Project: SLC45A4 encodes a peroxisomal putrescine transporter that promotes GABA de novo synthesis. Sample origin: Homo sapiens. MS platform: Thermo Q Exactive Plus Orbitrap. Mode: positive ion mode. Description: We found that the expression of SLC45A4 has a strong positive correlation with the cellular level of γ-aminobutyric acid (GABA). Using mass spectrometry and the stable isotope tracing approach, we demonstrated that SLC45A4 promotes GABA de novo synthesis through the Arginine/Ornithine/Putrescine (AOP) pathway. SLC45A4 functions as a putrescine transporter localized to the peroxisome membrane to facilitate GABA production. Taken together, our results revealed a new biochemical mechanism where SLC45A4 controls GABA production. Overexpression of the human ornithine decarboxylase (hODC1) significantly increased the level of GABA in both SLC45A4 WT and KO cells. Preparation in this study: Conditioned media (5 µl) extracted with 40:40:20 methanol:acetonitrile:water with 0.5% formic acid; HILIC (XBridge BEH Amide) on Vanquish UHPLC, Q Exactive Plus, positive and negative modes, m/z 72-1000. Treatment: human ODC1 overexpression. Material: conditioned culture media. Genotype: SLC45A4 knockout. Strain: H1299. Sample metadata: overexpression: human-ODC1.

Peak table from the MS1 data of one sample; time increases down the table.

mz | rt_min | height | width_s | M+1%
772.274 | 19.04 | 9.1e4 | 27 | -
241.095 | 19.05 | 8.5e4 | 166 | -
774.273 | 19.05 | 5.6e4 | 27 | -
207.124 | 19.05 | 4.9e4 | 164 | -
325.212 | 19.05 | 4.8e4 | 131 | -
773.275 | 19.08 | 6.8e4 | 26 | -
160.062 | 19.09 | 2.0e5 | 151 | -
270.074 | 19.09 | 1.2e5 | 169 | -
256.264 | 19.09 | 1.2e5 | 127 | -
267.195 | 19.09 | 4.6e4 | 183 | -
103.087 | 19.11 | 1.0e5 | 149 | -
344.207 | 19.11 | 5.4e4 | 143 | -
296.100 | 19.15 | 2.2e5 | 184 | -
287.100 | 19.16 | 2.0e5 | 179 | -
302.090 | 19.16 | 5.7e4 | 148 | -
158.056 | 19.16 | 4.9e4 | 123 | -
130.123 | 19.18 | 4.4e4 | 79 | -
182.139 | 19.19 | 4.3e4 | 163 | -
186.185 | 19.20 | 5.9e4 | 184 | -
219.175 | 19.24 | 5.3e4 | 128 | -
195.114 | 19.27 | 1.1e5 | 190 | -
232.066 | 19.30 | 4.5e4 | 136 | -
217.083 | 19.36 | 5.5e4 | 165 | -
279.074 | 19.37 | 1.1e5 | 171 | -
178.072 | 19.38 | 4.9e4 | 158 | -
210.041 | 19.39 | 1.0e5 | 150 | -
200.057 | 19.39 | 5.0e4 | 159 | -
225.196 | 19.39 | 4.3e4 | 213 | -
357.096 | 19.40 | 5.2e4 | 159 | -
266.175 | 19.41 | 5.0e4 | 144 | -
226.055 | 19.44 | 7.8e4 | 170 | -
216.099 | 19.45 | 5.2e4 | 167 | -
115.095 | 19.47 | 6.2e4 | 294 | -
386.094 | 19.47 | 6.7e4 | 162 | -
396.128 | 19.47 | 5.0e4 | 137 | -
179.127 | 19.62 | 4.8e4 | 37 | -
173.079 | 19.63 | 1.6e5 | 145 | -
138.030 | 19.66 | 1.1e5 | 161 | -
198.062 | 19.67 | 5.1e4 | 112 | -
113.035 | 19.78 | 4.6e4 | 141 | -
551.632 | 19.84 | 4.7e4 | 49 | -
172.170 | 19.84 | 4.4e4 | 196 | -
470.155 | 19.85 | 5.0e4 | 109 | -
280.191 | 19.85 | 4.6e4 | 117 | -
217.107 | 19.87 | 1.0e5 | 2 | -
274.274 | 19.93 | 9.8e4 | 153 | -
178.134 | 19.95 | 2.2e5 | 32 | -
550.629 | 19.95 | 1.1e5 | 47 | -
103.132 | 20.00 | 9.6e4 | 63 | -
129.077 | 20.06 | 6.2e4 | 79 | -
116.144 | 20.15 | 1.9e5 | 65 | -
231.084 | 20.15 | 4.2e4 | 94 | -
390.046 | 20.26 | 5.5e4 | 206 | -
269.090 | 20.32 | 5.0e4 | 136 | -
143.118 | 20.37 | 1.0e5 | 76 | -
89.116 | 20.42 | 1.3e5 | 41 | -
368.255 | 20.54 | 4.3e4 | 114 | -
102.067 | 20.55 | 2.2e5 | 55 | -
158.154 | 20.73 | 2.0e5 | 118 | -
186.953 | 21.08 | 4.2e4 | 90 | -
252.171 | 21.16 | 7.8e4 | 45 | -
93.022 | 21.17 | 4.7e4 | 21 | -
116.090 | 21.36 | 9.4e4 | 58 | -
119.126 | 21.37 | 5.6e4 | 34 | -
419.314 | 21.41 | 4.8e4 | 2 | -
253.176 | 21.48 | 1.7e5 | 37 | -
297.202 | 21.49 | 4.7e4 | 28 | -
254.136 | 21.50 | 1.6e5 | 24 | -
721.507 | 21.50 | 6.4e4 | 33 | 51
255.120 | 21.50 | 2.0e5 | 30 | -
236.126 | 21.53 | 1.4e5 | 42 | -
180.109 | 21.53 | 1.4e5 | 20 | -
153.090 | 21.57 | 2.1e5 | 22 | -
227.187 | 21.57 | 1.3e5 | 33 | -
457.304 | 21.57 | 5.0e4 | 104 | -
177.143 | 21.57 | 4.5e4 | 33 | -
155.087 | 21.58 | 7.2e4 | 21 | -
421.281 | 21.60 | 5.2e4 | 75 | -
614.938 | 21.89 | 4.4e4 | 3 | -
555.909 | 21.97 | 1.8e5 | 2 | -
597.913 | 21.97 | 1.1e5 | 3 | -
538.882 | 21.97 | 4.7e4 | 3 | -
